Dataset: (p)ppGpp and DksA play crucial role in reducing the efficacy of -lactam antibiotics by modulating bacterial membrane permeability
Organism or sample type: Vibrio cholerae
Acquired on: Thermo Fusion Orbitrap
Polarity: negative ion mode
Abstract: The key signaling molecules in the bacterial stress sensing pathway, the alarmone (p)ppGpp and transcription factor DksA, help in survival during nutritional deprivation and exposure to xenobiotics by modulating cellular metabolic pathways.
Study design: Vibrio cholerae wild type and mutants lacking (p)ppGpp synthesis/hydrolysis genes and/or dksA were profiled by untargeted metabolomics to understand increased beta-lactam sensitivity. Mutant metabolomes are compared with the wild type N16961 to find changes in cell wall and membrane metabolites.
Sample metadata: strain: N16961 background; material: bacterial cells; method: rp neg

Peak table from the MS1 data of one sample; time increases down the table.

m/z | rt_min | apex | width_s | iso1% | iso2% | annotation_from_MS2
265.8511 | 4.15 | 4.0e4 | 113 | - | - |
239.9031 | 4.18 | 5.2e4 | 133 | - | - |
101.0242 | 4.18 | 4.1e4 | 147 | - | - |
115.9205 | 4.18 | 3.9e4 | 67 | - | - |
132.8677 | 4.18 | 3.9e4 | 71 | - | - |
588.6561 | 4.24 | 1.9e5 | 9 | 49 | - |
283.0686 | 4.30 | 3.3e5 | 5 | - | - |
115.9205 | 4.30 | 3.8e4 | 7 | - | - |
595.6641 | 4.33 | 2.3e6 | 9 | 50 | - |
261.0553 | 4.33 | 2.7e5 | 7 | 9 | - | C9H13N2O5S-
606.6550 | 4.33 | 2.0e5 | 9 | 47 | - |
622.1197 | 4.33 | 1.8e5 | 9 | 58 | - |
806.3435 | 4.33 | 5.8e4 | 5 | - | - |
617.6462 | 4.33 | 5.5e4 | 9 | 54 | - |
283.0373 | 4.33 | 4.7e4 | 7 | - | - | C9H12N2NaO5S-
214.8800 | 4.33 | 3.6e4 | 64 | - | - |
187.8610 | 4.36 | 1.1e5 | 71 | - | - |
160.8419 | 4.36 | 8.2e4 | 28 | - | - |
162.8390 | 4.36 | 7.8e4 | 74 | - | - |
189.8580 | 4.36 | 6.8e4 | 76 | - | - |
257.8193 | 4.36 | 6.5e4 | 27 | - | - |
255.8222 | 4.36 | 6.5e4 | 28 | - | - |
274.0934 | 4.39 | 3.4e6 | 7 | 12 | - | C11H16NO7-
342.0808 | 4.39 | 2.5e5 | 5 | - | - | C12H17NNaO9-
337.0891 | 4.39 | 2.1e5 | 5 | - | - | C11H17N2O10-
410.0683 | 4.39 | 5.3e4 | 5 | - | - |
359.0710 | 4.39 | 5.1e4 | 5 | - | - |
419.0159 | 4.39 | 3.5e4 | 7 | - | - |
735.3060 | 4.42 | 4.2e4 | 7 | - | - |
96.9599 | 4.45 | 4.2e4 | 105 | - | - |
303.0835 | 4.48 | 1.5e5 | 5 | - | - | C11H15N2O8-
165.0321 | 4.48 | 8.7e4 | 7 | - | - | C5H10O4P-
96.9694 | 4.48 | 4.8e4 | 117 | - | - |
102.9566 | 4.54 | 5.7e4 | 37 | - | - |
111.0198 | 4.54 | 4.5e4 | 18 | - | - |
287.0887 | 4.56 | 7.7e4 | 7 | - | - |
119.9468 | 4.56 | 5.2e4 | 39 | - | - |
382.5506 | 4.56 | 3.7e4 | 21 | 23 | - |
304.0789 | 4.56 | 3.6e4 | 9 | - | - |
131.0348 | 4.56 | 3.6e4 | 7 | - | - |
286.1775 | 4.56 | 3.5e4 | 5 | - | - |
806.3431 | 4.59 | 1.6e5 | 7 | 41 | - |
93.0077 | 4.59 | 5.5e4 | 32 | - | - |
296.1002 | 4.59 | 5.2e4 | 7 | - | - |
217.1194 | 4.65 | 3.4e4 | 7 | - | - |
523.1685 | 4.68 | 1.2e5 | 7 | 28 | - | C22H27N4O11-
146.9385 | 4.74 | 7.4e4 | 121 | - | - |
259.1301 | 4.77 | 7.7e4 | 9 | 11 | - |
258.1461 | 4.77 | 4.8e4 | 7 | - | - |
119.9468 | 4.80 | 5.9e4 | 42 | - | - |
190.9284 | 4.86 | 1.1e5 | 309 | - | - |
357.0893 | 4.89 | 4.2e4 | 5 | - | - |
218.1034 | 4.92 | 1.9e5 | 5 | - | - | C9H17NO5 [M-H]-
185.0455 | 4.95 | 3.8e5 | 7 | - | - | C8H9O5-
141.0556 | 4.95 | 2.5e5 | 7 | - | - |
97.0657 | 4.95 | 1.7e5 | 5 | - | - |
207.0275 | 4.95 | 1.1e5 | 5 | - | - |
231.1351 | 4.95 | 1.1e5 | 7 | - | - | C10H19N2O4-
495.1017 | 4.95 | 4.9e4 | 7 | 31 | - |
115.9205 | 5.10 | 4.3e4 | 30 | - | - |
324.0951 | 5.13 | 9.5e5 | 5 | 13 | - | C12H14N5O6-
392.0826 | 5.13 | 1.1e5 | 5 | - | - | C13H15N5NaO8-
387.0908 | 5.13 | 6.1e4 | 5 | - | - |
370.1007 | 5.13 | 4.7e4 | 5 | - | - | C13H16N5O8-
360.0719 | 5.13 | 4.1e4 | 7 | - | - |
229.1558 | 5.15 | 3.5e4 | 5 | - | - |
309.0842 | 5.18 | 4.6e5 | 5 | 13 | - | C12H13N4O6-
717.2953 | 5.18 | 2.0e5 | 7 | - | - | C29H45N6O15-
377.0717 | 5.18 | 4.5e4 | 5 | - | - | C13H14N4NaO8-
227.1402 | 5.21 | 6.5e4 | 7 | - | - |
728.2286 | 5.27 | 1.1e5 | 5 | 40 | 7 | C30H34N9O13-
115.9205 | 5.27 | 4.5e4 | 12 | - | - |
117.0192 | 5.27 | 3.4e4 | 154 | - | - |
102.9566 | 5.30 | 6.4e4 | 46 | - | - |
111.0198 | 5.30 | 4.9e4 | 83 | - | - |
162.8390 | 5.33 | 5.7e4 | 16 | - | - |
145.0505 | 5.33 | 4.7e4 | 23 | - | - |
93.0077 | 5.39 | 5.1e4 | 39 | - | - |
132.8677 | 5.39 | 3.6e4 | 122 | - | - |
102.9566 | 5.42 | 5.8e4 | 7 | - | - |
221.9469 | 5.45 | 7.5e4 | 129 | 6 | - |
191.9462 | 5.45 | 4.1e4 | 92 | - | - |
726.2130 | 5.54 | 1.3e5 | 7 | 31 | - |
162.8390 | 5.54 | 5.6e4 | 50 | - | - |
547.0639 | 5.57 | 7.2e4 | 9 | 43 | - |
227.0198 | 5.63 | 7.0e4 | 7 | - | - |
128.0174 | 5.63 | 6.7e4 | 13 | 6 | - |
229.0289 | 5.66 | 9.3e4 | 7 | 11 | - |
115.9205 | 5.69 | 4.9e4 | 37 | - | - |
102.9566 | 5.78 | 6.6e4 | 34 | - | - |
119.9468 | 5.81 | 6.6e4 | 34 | - | - |
229.1558 | 5.84 | 1.1e5 | 7 | - | - | C11H21N2O3-
91.0035 | 5.87 | 5.1e6 | 324 | - | - |
340.1264 | 5.87 | 1.4e5 | 7 | - | - |
93.0077 | 5.87 | 4.7e4 | 23 | - | - |
119.9468 | 5.93 | 7.0e4 | 46 | - | - |
146.9658 | 6.01 | 1.2e6 | 131 | - | - |
174.9560 | 6.04 | 2.7e5 | 129 | - | - |
784.1505 | 6.07 | 1.3e5 | 7 | - | - |
183.0662 | 6.07 | 9.0e4 | 20 | 11 | - | C9H11O4-
111.0198 | 6.07 | 4.0e4 | 9 | - | - |
91.0104 | 6.13 | 9.5e4 | 9 | - | - |
91.0117 | 6.13 | 7.6e4 | 7 | - | - |
91.0123 | 6.13 | 7.4e4 | 11 | - | - |
91.0131 | 6.13 | 6.7e4 | 7 | - | - |
344.1829 | 6.13 | 5.6e4 | 7 | - | - |
90.9926 | 6.13 | 4.9e4 | 7 | - | - |
90.9919 | 6.13 | 4.5e4 | 12 | - | - |
165.0192 | 6.25 | 7.4e4 | 9 | 9 | - |
221.9469 | 6.25 | 7.1e4 | 145 | - | - |
115.9205 | 6.28 | 5.2e4 | 21 | - | - |
111.0198 | 6.31 | 5.2e4 | 12 | - | - |
87.0086 | 6.43 | 7.0e4 | 82 | - | - |
93.0077 | 6.46 | 5.8e4 | 46 | - | - |
75.0086 | 6.52 | 1.0e5 | 179 | - | - |
146.9385 | 6.52 | 6.0e4 | 156 | - | - |
115.9205 | 6.58 | 5.1e4 | 35 | - | - |
101.0242 | 6.58 | 4.1e4 | 101 | - | - |
455.0976 | 6.61 | 3.8e5 | 7 | - | - | flavin mononucleotide, C17H21N4O9P [M-H]-
122.0246 | 6.72 | 6.3e4 | 202 | - | - |
243.1715 | 6.75 | 1.4e5 | 9 | 13 | - |
134.0471 | 6.78 | 3.4e4 | 170 | - | - | C5H4N5-
93.0077 | 6.93 | 5.5e4 | 206 | - | - |
119.9468 | 6.96 | 7.1e4 | 21 | - | - |
111.0198 | 6.96 | 5.0e4 | 48 | - | - |
162.8390 | 7.05 | 3.8e4 | 168 | - | - |
130.9440 | 7.11 | 4.0e4 | 25 | - | - |
401.2408 | 7.14 | 7.6e4 | 7 | - | - |
421.1368 | 7.14 | 6.9e4 | 5 | - | - | C18H21N4O8-
375.1312 | 7.14 | 3.6e4 | 5 | - | - |
119.9468 | 7.20 | 7.2e4 | 18 | - | - |
358.1986 | 7.23 | 7.0e4 | 9 | 16 | - |
160.8419 | 7.25 | 3.8e4 | 131 | - | - |
180.9731 | 7.28 | 9.7e4 | 330 | - | - |
100.9334 | 7.49 | 3.8e4 | 44 | - | - |
146.9658 | 7.61 | 1.4e6 | 179 | - | - |
173.0818 | 7.79 | 1.4e5 | 7 | - | - |
182.9886 | 7.79 | 3.5e4 | 57 | - | - |
514.3249 | 7.82 | 6.3e4 | 5 | 18 | - |
244.9855 | 7.87 | 1.0e5 | 34 | 7 | - |
180.9893 | 7.87 | 6.2e4 | 32 | - | - |
171.0662 | 7.90 | 5.7e4 | 9 | - | - |
191.9462 | 7.90 | 5.2e4 | 231 | - | - |
291.0075 | 8.08 | 1.2e5 | 57 | 8 | - |
276.9918 | 8.14 | 1.6e5 | 46 | 7 | - | C6H4F6NaO4-
343.1400 | 8.14 | 1.0e5 | 7 | - | - | C16H23O8-
261.1345 | 8.14 | 3.5e4 | 9 | - | - |
137.0243 | 8.17 | 1.2e5 | 7 | - | - |
222.0021 | 8.17 | 4.6e4 | 7 | - | - |
192.9894 | 8.20 | 4.7e4 | 51 | - | - |
174.9560 | 8.23 | 3.1e5 | 206 | - | - |
212.9956 | 8.23 | 5.4e4 | 28 | - | - |
231.0062 | 8.23 | 5.2e4 | 21 | - | - |
218.9862 | 8.23 | 4.8e4 | 20 | - | - |
119.9468 | 8.29 | 9.5e4 | 126 | - | - |
262.9761 | 8.35 | 5.5e4 | 11 | - | - |
305.0231 | 8.35 | 3.5e4 | 76 | - | - |
187.0975 | 8.38 | 5.2e5 | 7 | 10 | - | C9H15O4-
247.0012 | 8.38 | 1.4e5 | 21 | 7 | - |
242.9437 | 8.38 | 9.8e4 | 234 | 6 | - |
228.9906 | 8.38 | 9.5e4 | 21 | - | - |
209.0795 | 8.38 | 6.6e4 | 7 | - | - | C9H14NaO4-
241.0106 | 8.38 | 6.1e4 | 39 | - | - |
245.0018 | 8.41 | 7.5e4 | 25 | - | - |
145.0869 | 8.41 | 4.5e4 | 7 | - | - |
171.1026 | 8.41 | 4.0e4 | 9 | - | - |
209.0043 | 8.41 | 4.0e4 | 34 | - | - |
337.0294 | 8.50 | 4.6e4 | 59 | - | - |
336.9932 | 8.52 | 3.5e4 | 66 | - | - |
197.9632 | 8.52 | 3.4e4 | 224 | - | - |
323.0137 | 8.55 | 9.0e4 | 62 | 9 | 24 |
224.9957 | 8.55 | 3.4e4 | 46 | - | - |
308.9980 | 8.58 | 2.3e5 | 34 | 9 | - | C7H5F7NaO4-
279.0074 | 8.58 | 7.8e4 | 18 | - | - |
378.9186 | 8.58 | 5.3e4 | 169 | - | - |
351.0088 | 8.58 | 4.1e4 | 53 | - | - |
104.9537 | 8.58 | 3.6e4 | 211 | - | - |
306.9823 | 8.58 | 3.5e4 | 27 | - | - |
129.9756 | 8.64 | 2.5e5 | 302 | - | - |
294.9824 | 8.64 | 2.2e5 | 11 | 7 | - |
230.9862 | 8.64 | 8.1e4 | 16 | - | - |
355.0199 | 8.67 | 8.4e4 | 57 | 11 | - |
232.9855 | 8.67 | 4.7e4 | 12 | - | - |
273.0169 | 8.67 | 4.5e4 | 101 | - | - |
223.0000 | 8.67 | 3.5e4 | 53 | - | - |
262.9923 | 8.70 | 9.1e4 | 18 | - | - |
242.9862 | 8.70 | 3.5e4 | 28 | - | - |
264.9918 | 8.73 | 4.8e5 | 11 | 4 | 3 |
341.0042 | 8.73 | 1.5e5 | 46 | 8 | - |
265.9508 | 8.73 | 4.7e4 | 158 | - | - |
339.0088 | 8.73 | 3.4e4 | 32 | - | - |
296.9979 | 8.76 | 1.7e5 | 11 | - | - |
201.1132 | 8.76 | 9.7e4 | 11 | - | - |
238.9949 | 8.76 | 5.8e4 | 21 | - | - |
310.9975 | 8.79 | 7.2e4 | 14 | - | - |
248.9967 | 8.79 | 6.4e4 | 14 | - | - |
310.9312 | 8.79 | 5.8e4 | 172 | - | - |
327.9874 | 8.79 | 3.5e4 | 14 | - | - |
446.9061 | 8.79 | 3.4e4 | 133 | - | - |
246.9812 | 8.82 | 1.3e5 | 12 | - | - |
368.9993 | 8.82 | 5.1e4 | 48 | - | - |
373.0105 | 8.85 | 1.4e5 | 50 | 10 | - |
312.9729 | 8.85 | 4.6e4 | 9 | - | - |
289.0080 | 8.85 | 3.6e4 | 57 | - | - |
358.9949 | 8.88 | 1.6e5 | 36 | 9 | - |
384.9355 | 8.88 | 7.3e4 | 107 | - | - |
387.0261 | 8.88 | 6.3e4 | 50 | - | - |
333.9383 | 8.88 | 5.5e4 | 149 | - | - |
226.9661 | 8.88 | 5.2e4 | 160 | - | - |
452.9230 | 8.88 | 4.8e4 | 96 | - | - |
401.0056 | 8.88 | 4.3e4 | 52 | - | - |
354.9837 | 8.88 | 3.4e4 | 41 | - | - |
326.9886 | 8.91 | 1.6e5 | 37 | - | - |
268.9858 | 8.91 | 3.9e4 | 25 | - | - |
405.0167 | 8.94 | 9.9e4 | 44 | - | - |
281.0028 | 8.94 | 4.4e4 | 21 | - | - |
385.0105 | 8.94 | 4.4e4 | 59 | - | - |
306.9193 | 8.97 | 5.4e4 | 96 | - | - |
418.9963 | 8.97 | 4.8e4 | 43 | - | - |
386.9900 | 8.97 | 4.7e4 | 48 | - | - |
329.0039 | 8.97 | 4.3e4 | 32 | - | - |
419.0324 | 8.97 | 4.2e4 | 46 | - | - |
283.0014 | 8.97 | 3.5e4 | 53 | - | - |
391.0011 | 9.00 | 1.7e5 | 43 | - | - |
253.1083 | 9.00 | 6.4e4 | 7 | - | - | C13H17O5-
245.0018 | 9.00 | 6.3e4 | 12 | - | - |
238.9318 | 9.00 | 5.8e4 | 108 | - | - |
306.9984 | 9.00 | 5.8e4 | 39 | - | - |
433.0118 | 9.00 | 3.7e4 | 43 | - | - |
251.0926 | 9.03 | 2.0e5 | 7 | - | - |
344.9792 | 9.03 | 9.3e4 | 14 | - | - |
437.0230 | 9.03 | 7.4e4 | 39 | - | - |
320.9980 | 9.03 | 5.4e4 | 48 | - | - |
278.9873 | 9.03 | 5.3e4 | 20 | - | - |
353.0042 | 9.03 | 5.1e4 | 62 | - | - |
356.9995 | 9.03 | 4.6e4 | 39 | - | - |
318.9822 | 9.03 | 3.8e4 | 27 | - | - |
335.0137 | 9.03 | 3.4e4 | 59 | - | - |
256.9856 | 9.06 | 1.5e5 | 9 | - | - |
259.0012 | 9.06 | 9.5e4 | 11 | - | - |
262.9922 | 9.06 | 8.4e4 | 9 | - | - |
280.9827 | 9.06 | 6.0e4 | 11 | - | - |
361.0102 | 9.06 | 4.9e4 | 34 | - | - |
343.0038 | 9.06 | 4.8e4 | 9 | - | - |
300.9919 | 9.06 | 4.2e4 | 45 | - | - |
102.9566 | 9.09 | 9.9e4 | 225 | - | - |
423.0074 | 9.12 | 1.2e5 | 39 | - | - |
376.9855 | 9.12 | 1.0e5 | 30 | - | - |
455.0136 | 9.12 | 9.9e4 | 43 | - | - |
316.9480 | 9.15 | 1.3e5 | 135 | - | - |
282.9823 | 9.15 | 1.3e5 | 11 | - | - |
328.9881 | 9.15 | 6.8e4 | 11 | - | - |
379.0007 | 9.15 | 6.2e4 | 36 | - | - |
338.9886 | 9.15 | 6.2e4 | 43 | - | - |
305.0030 | 9.15 | 6.2e4 | 39 | - | - |
451.0022 | 9.15 | 4.2e4 | 57 | - | - |
284.9969 | 9.15 | 3.8e4 | 64 | - | - |
314.9886 | 9.18 | 2.4e5 | 9 | - | - |
248.9606 | 9.18 | 1.9e5 | 155 | - | - |
440.9979 | 9.18 | 1.1e5 | 39 | 11 | - |
408.9918 | 9.18 | 1.1e5 | 37 | - | - |
346.9944 | 9.18 | 5.1e4 | 25 | - | - |
294.9823 | 9.18 | 4.1e4 | 11 | - | - |
483.0085 | 9.18 | 4.1e4 | 52 | - | - |
332.9980 | 9.18 | 3.8e4 | 69 | - | - |
465.0179 | 9.18 | 3.6e4 | 57 | - | - |
274.9762 | 9.21 | 1.2e5 | 9 | - | - |
469.0291 | 9.21 | 6.2e4 | 48 | - | - |
360.9944 | 9.21 | 6.1e4 | 9 | - | - |
374.9899 | 9.21 | 4.4e4 | 36 | - | - |
426.9824 | 9.21 | 4.3e4 | 41 | - | - |
317.0029 | 9.21 | 3.5e4 | 50 | - | - |
193.0870 | 9.24 | 7.0e5 | 7 | - | - | C11H13O3-
240.9906 | 9.24 | 4.2e4 | 46 | - | - |
253.1447 | 9.27 | 4.5e5 | 7 | - | - |
251.0926 | 9.27 | 2.3e5 | 7 | - | - |
207.1027 | 9.27 | 2.2e5 | 7 | - | - |
325.0091 | 9.27 | 5.0e4 | 29 | - | - |
298.9934 | 9.27 | 4.9e4 | 12 | - | - |
350.9886 | 9.27 | 4.1e4 | 61 | - | - |
451.0386 | 9.27 | 4.1e4 | 45 | - | - |
515.0144 | 9.27 | 3.7e4 | 57 | - | - |
473.0041 | 9.30 | 9.1e4 | 46 | - | - |
370.9949 | 9.30 | 5.9e4 | 55 | - | - |
458.9887 | 9.30 | 5.4e4 | 41 | - | - |
324.9890 | 9.30 | 5.2e4 | 29 | - | - |
403.0011 | 9.30 | 4.8e4 | 61 | - | - |
467.0135 | 9.30 | 4.8e4 | 55 | - | - |
318.9824 | 9.30 | 4.3e4 | 16 | - | - |
505.0105 | 9.33 | 1.0e5 | 39 | 14 | - |
487.0198 | 9.33 | 9.5e4 | 41 | - | - |
337.0092 | 9.33 | 4.7e4 | 36 | - | - |
501.0355 | 9.33 | 4.4e4 | 46 | - | - |
302.9874 | 9.33 | 4.1e4 | 50 | - | - |
449.0230 | 9.33 | 3.9e4 | 50 | - | - |
533.0050 | 9.33 | 3.8e4 | 57 | - | - |
382.9948 | 9.33 | 3.6e4 | 59 | - | - |
480.3097 | 9.36 | 1.2e5 | 20 | 24 | - |
322.9936 | 9.36 | 7.7e4 | 41 | - | - |
519.0261 | 9.36 | 6.4e4 | 46 | - | - |
342.9997 | 9.36 | 6.3e4 | 27 | - | - |
500.9990 | 9.36 | 5.0e4 | 57 | - | - |
435.0073 | 9.36 | 4.6e4 | 55 | - | - |
394.9762 | 9.36 | 4.3e4 | 14 | - | - |
334.9934 | 9.36 | 4.0e4 | 46 | - | - |
415.0010 | 9.36 | 3.8e4 | 52 | - | - |
468.9927 | 9.36 | 3.7e4 | 61 | - | - |
417.0168 | 9.36 | 3.7e4 | 55 | - | - |
354.9998 | 9.38 | 7.5e4 | 34 | - | - |
537.0167 | 9.38 | 7.2e4 | 46 | - | - |
490.9949 | 9.38 | 6.4e4 | 45 | - | - |
452.9980 | 9.38 | 4.7e4 | 52 | - | - |
388.9856 | 9.38 | 4.4e4 | 50 | - | - |
375.0060 | 9.38 | 3.8e4 | 36 | - | - |
499.0199 | 9.38 | 3.7e4 | 55 | - | - |
396.9913 | 9.41 | 4.9e4 | 30 | - | - |
420.9918 | 9.41 | 3.7e4 | 52 | - | - |
420.2506 | 9.44 | 9.5e6 | 7 | 24 | - | C22H34N3O5-
374.2450 | 9.44 | 1.6e6 | 7 | - | - | C21H32N3O3-
437.2406 | 9.44 | 5.4e5 | 9 | - | - |
506.1964 | 9.47 | 6.6e4 | 7 | - | - |
565.0112 | 9.50 | 3.9e4 | 55 | - | - |
293.1760 | 9.53 | 1.7e6 | 7 | 19 | - |
361.1634 | 9.53 | 1.7e5 | 5 | - | - |
555.0073 | 9.53 | 8.3e4 | 41 | - | - |
523.0010 | 9.53 | 8.2e4 | 48 | - | - |
485.0042 | 9.53 | 5.4e4 | 48 | - | - |
615.0085 | 9.53 | 3.8e4 | 48 | - | - |
432.9917 | 9.53 | 3.8e4 | 50 | - | - |
360.9904 | 9.56 | 6.4e4 | 18 | - | - |
392.9968 | 9.56 | 4.3e4 | 27 | - | - |
419.0123 | 9.56 | 4.2e4 | 30 | - | - |
579.0271 | 9.56 | 3.5e4 | 53 | - | - |
508.9855 | 9.56 | 3.5e4 | 48 | - | - |
447.0073 | 9.56 | 3.5e4 | 55 | - | - |
447.1345 | 9.59 | 4.7e5 | 5 | - | - |
372.9904 | 9.59 | 7.6e4 | 23 | - | - |
540.9918 | 9.59 | 5.3e4 | 46 | - | - |
517.0105 | 9.59 | 4.4e4 | 50 | - | - |
497.0043 | 9.59 | 3.9e4 | 46 | - | - |
470.9887 | 9.59 | 3.6e4 | 46 | - | - |
399.0059 | 9.59 | 3.4e4 | 37 | - | - |
323.2593 | 9.62 | 1.8e5 | 12 | 24 | - |
587.0136 | 9.62 | 7.7e4 | 43 | - | - |
572.9980 | 9.62 | 6.6e4 | 36 | - | - |
340.9842 | 9.62 | 6.5e4 | 27 | - | - |
551.0323 | 9.62 | 4.7e4 | 48 | - | - |
531.0260 | 9.62 | 3.9e4 | 48 | - | - |
356.9792 | 9.62 | 3.7e4 | 43 | - | - |
416.9966 | 9.62 | 3.5e4 | 41 | - | - |
285.1263 | 9.65 | 1.6e5 | 5 | - | - |
619.0198 | 9.65 | 7.6e4 | 36 | - | - |
605.0042 | 9.65 | 7.2e4 | 36 | - | - |
601.0293 | 9.65 | 6.6e4 | 39 | - | - |
569.0229 | 9.65 | 6.2e4 | 43 | - | - |
549.0166 | 9.65 | 5.1e4 | 34 | - | - |
633.0356 | 9.65 | 5.1e4 | 36 | - | - |
567.0073 | 9.65 | 4.8e4 | 41 | - | - |
581.0229 | 9.65 | 4.3e4 | 45 | - | - |
597.0178 | 9.65 | 4.1e4 | 48 | - | - |
583.0020 | 9.65 | 3.8e4 | 55 | - | - |
464.9979 | 9.65 | 3.6e4 | 52 | - | - |
632.9990 | 9.65 | 3.5e4 | 37 | - | - |
488.9984 | 9.65 | 3.4e4 | 50 | - | - |
194.0823 | 9.68 | 9.9e5 | 5 | - | - | C10H12NO3-
637.0105 | 9.68 | 7.4e4 | 32 | - | - |
651.0261 | 9.68 | 5.9e4 | 32 | - | - |
669.0169 | 9.68 | 5.3e4 | 34 | - | - |
583.0386 | 9.68 | 4.6e4 | 45 | - | - |
622.9950 | 9.68 | 4.4e4 | 36 | - | - |
631.0200 | 9.68 | 4.1e4 | 39 | - | - |
502.9950 | 9.68 | 4.0e4 | 50 | - | - |
683.0324 | 9.68 | 4.0e4 | 34 | - | - |
529.0107 | 9.68 | 3.7e4 | 43 | - | - |
756.4801 | 9.71 | 6.8e4 | 45 | - | - |
437.0028 | 9.71 | 5.1e4 | 29 | - | - |
535.0012 | 9.71 | 4.2e4 | 48 | - | - |
469.0092 | 9.71 | 3.6e4 | 32 | - | - |
615.0448 | 9.71 | 3.5e4 | 41 | - | - |
665.0418 | 9.71 | 3.4e4 | 32 | - | - |
550.9957 | 9.71 | 3.4e4 | 52 | - | - |
291.1604 | 9.74 | 2.0e5 | 5 | - | - | C17H23O4-
584.9980 | 9.77 | 4.4e4 | 37 | - | - |
617.0043 | 9.77 | 3.8e4 | 43 | - | - |
482.9886 | 9.77 | 3.5e4 | 41 | - | - |
599.0136 | 9.80 | 5.3e4 | 37 | - | - |
655.0012 | 9.80 | 4.0e4 | 37 | - | - |
454.9936 | 9.80 | 3.8e4 | 36 | - | - |
547.0013 | 9.80 | 3.8e4 | 39 | - | - |
561.0169 | 9.80 | 3.7e4 | 46 | - | - |
590.9887 | 9.80 | 3.5e4 | 39 | - | - |
487.0002 | 9.83 | 4.1e4 | 34 | - | - |
410.9877 | 9.83 | 3.7e4 | 29 | - | - |
390.9811 | 9.86 | 4.1e4 | 25 | - | - |
249.1531 | 9.86 | 3.7e4 | 9 | - | - |
596.9981 | 9.86 | 3.4e4 | 41 | - | - |
378.9810 | 9.89 | 3.5e4 | 9 | - | - |
702.5084 | 9.92 | 4.0e4 | 39 | - | - |
693.4717 | 9.95 | 1.4e5 | 43 | 44 | - |
485.2830 | 9.95 | 5.1e4 | 14 | 43 | - |
